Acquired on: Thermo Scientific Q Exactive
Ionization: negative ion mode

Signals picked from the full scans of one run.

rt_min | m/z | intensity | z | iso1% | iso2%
17.52 | 144.067 | 4.3e4 | - | - | -
17.52 | 145.098 | 3.7e4 | - | - | -
17.53 | 234.914 | 8.9e4 | - | - | -
17.55 | 196.905 | 4.9e4 | - | - | -
17.56 | 236.953 | 2.4e5 | - | - | -
17.57 | 154.940 | 8.9e4 | - | - | -
17.58 | 252.924 | 1.4e5 | - | - | -
17.58 | 94.951 | 6.9e4 | - | - | -
17.58 | 127.948 | 3.5e4 | - | - | -
17.59 | 313.931 | 1.7e5 | 1 | 19 | -
17.59 | 278.001 | 1.1e5 | - | - | -
17.63 | 141.071 | 9.3e4 | - | - | -
17.63 | 97.000 | 6.1e4 | - | - | -
17.64 | 96.939 | 4.0e4 | - | - | -
17.66 | 154.940 | 9.6e4 | - | - | -
17.66 | 140.964 | 9.0e4 | - | - | -
17.66 | 94.951 | 6.8e4 | - | - | -
17.69 | 111.020 | 3.3e5 | - | - | -
17.69 | 116.035 | 9.6e4 | - | - | -
17.69 | 92.035 | 9.1e4 | - | - | -
17.69 | 118.051 | 7.2e4 | - | - | -
17.70 | 188.905 | 3.5e4 | - | - | -
17.71 | 237.950 | 9.8e4 | - | - | -
17.72 | 208.935 | 1.1e5 | - | - | -
17.72 | 97.000 | 4.4e4 | - | - | -
17.76 | 210.932 | 3.9e4 | - | - | -
17.77 | 247.990 | 3.0e4 | - | - | -
17.78 | 165.041 | 3.4e4 | - | - | -
17.79 | 94.951 | 6.9e4 | - | - | -
17.80 | 200.023 | 3.9e4 | - | - | -
17.81 | 174.955 | 1.1e5 | - | - | -
17.81 | 157.976 | 4.4e4 | - | - | -
17.84 | 232.979 | 2.6e5 | - | - | -
17.84 | 300.968 | 3.0e4 | - | - | -
17.87 | 336.899 | 1.0e5 | 1 | 26 | 14
17.87 | 94.951 | 8.9e4 | - | - | -
17.87 | 213.964 | 4.9e4 | - | - | -
17.88 | 459.327 | 2.0e5 | 1 | 36 | -
17.88 | 166.984 | 1.7e5 | - | - | -
17.88 | 154.940 | 1.1e5 | - | - | -
17.88 | 519.348 | 6.3e4 | 1 | 39 | -
17.88 | 155.947 | 6.0e4 | - | - | -
17.89 | 157.006 | 1.2e5 | - | - | -
17.89 | 156.944 | 3.7e4 | - | - | -
17.90 | 522.322 | 6.3e4 | 1 | 28 | -
17.91 | 232.925 | 5.4e4 | - | - | -
17.92 | 76.970 | 3.0e5 | - | - | -
17.92 | 95.010 | 9.1e4 | - | - | -
17.92 | 141.071 | 7.4e4 | - | - | -
17.94 | 98.025 | 2.5e5 | - | - | -
17.94 | 136.991 | 2.1e5 | - | - | -
17.94 | 116.035 | 1.3e5 | - | - | -
17.94 | 124.052 | 1.2e5 | - | - | -
17.94 | 92.035 | 1.0e5 | - | - | -
17.94 | 90.028 | 7.9e4 | - | - | -
17.94 | 130.051 | 7.4e4 | - | - | -
17.94 | 100.004 | 7.3e4 | - | - | -
17.94 | 144.067 | 6.3e4 | - | - | -
17.94 | 121.073 | 5.0e4 | - | - | -
17.94 | 120.988 | 4.7e4 | - | - | -
17.94 | 72.993 | 4.0e4 | - | - | -
17.94 | 83.001 | 3.3e4 | - | - | -
17.94 | 141.030 | 3.3e4 | - | - | -
17.94 | 130.957 | 3.2e4 | - | - | -
17.94 | 89.051 | 3.1e4 | - | - | -
17.94 | 140.986 | 3.0e4 | - | - | -
17.95 | 140.964 | 7.2e4 | - | - | -
17.96 | 96.977 | 2.3e5 | - | - | -
17.98 | 95.980 | 3.4e5 | - | - | -
17.99 | 173.957 | 1.6e5 | - | - | -
17.99 | 196.994 | 1.3e5 | - | - | -
18.00 | 157.006 | 1.2e5 | - | - | -
18.00 | 96.985 | 5.7e4 | - | - | -
18.02 | 94.951 | 8.2e4 | - | - | -
18.02 | 95.011 | 8.1e4 | - | - | -
18.04 | 76.970 | 3.0e5 | - | - | -
18.06 | 431.394 | 4.6e4 | - | - | -
18.07 | 94.951 | 9.4e4 | - | - | -
18.10 | 402.359 | 8.4e4 | 1 | 25 | -
18.12 | 430.390 | 2.0e5 | - | - | -
18.19 | 154.941 | 7.8e4 | - | - | -
18.19 | 140.964 | 5.7e4 | - | - | -
18.19 | 94.951 | 5.0e4 | - | - | -
18.20 | 155.064 | 8.3e4 | - | - | -
18.20 | 95.010 | 6.1e4 | - | - | -
18.21 | 173.957 | 1.0e5 | - | - | -
18.25 | 154.940 | 8.0e4 | - | - | -
18.25 | 140.963 | 5.9e4 | - | - | -
18.28 | 154.941 | 7.2e4 | - | - | -
18.28 | 140.964 | 5.6e4 | - | - | -
18.32 | 155.063 | 8.0e4 | - | - | -
18.32 | 141.071 | 6.0e4 | - | - | -
18.33 | 95.010 | 6.3e4 | - | - | -
18.36 | 96.977 | 1.6e5 | - | - | -
18.37 | 94.951 | 6.4e4 | - | - | -
18.43 | 380.905 | 4.7e4 | - | - | -
18.45 | 154.940 | 7.5e4 | - | - | -
18.47 | 86.000 | 3.3e5 | - | - | -
18.49 | 276.932 | 1.3e5 | - | - | -
18.50 | 258.921 | 9.3e4 | - | - | -
18.50 | 275.935 | 3.3e4 | - | - | -
18.53 | 83.049 | 3.7e4 | - | - | -
18.54 | 95.011 | 6.3e4 | - | - | -
18.59 | 302.928 | 7.6e4 | - | - | -
18.60 | 248.973 | 4.4e4 | - | - | -
18.62 | 301.932 | 3.8e4 | - | - | -
18.64 | 118.918 | 3.1e4 | - | - | -
18.69 | 155.064 | 6.9e4 | - | - | -
18.69 | 83.049 | 4.2e4 | - | - | -
18.75 | 94.951 | 6.2e4 | - | - | -
18.87 | 140.964 | 5.6e4 | - | - | -
18.91 | 83.049 | 4.2e4 | - | - | -
18.99 | 83.001 | 3.9e4 | - | - | -
19.00 | 154.940 | 5.9e4 | - | - | -
19.06 | 140.964 | 5.6e4 | - | - | -
19.08 | 94.951 | 5.0e4 | - | - | -
19.14 | 140.963 | 6.3e4 | - | - | -
19.20 | 141.071 | 6.6e4 | - | - | -
19.20 | 83.049 | 4.3e4 | - | - | -
19.29 | 140.964 | 5.6e4 | - | - | -
19.29 | 154.941 | 4.4e4 | - | - | -
19.30 | 155.064 | 4.7e4 | - | - | -
19.30 | 95.010 | 3.8e4 | - | - | -
19.40 | 141.072 | 4.4e4 | - | - | -
19.40 | 155.065 | 3.0e4 | - | - | -
19.49 | 140.963 | 7.6e4 | - | - | -
19.49 | 83.001 | 4.4e4 | - | - | -
19.54 | 140.964 | 5.7e4 | - | - | -
19.54 | 154.941 | 3.2e4 | - | - | -
19.64 | 141.071 | 8.0e4 | - | - | -
19.69 | 141.071 | 7.3e4 | - | - | -
19.88 | 140.964 | 8.0e4 | - | - | -
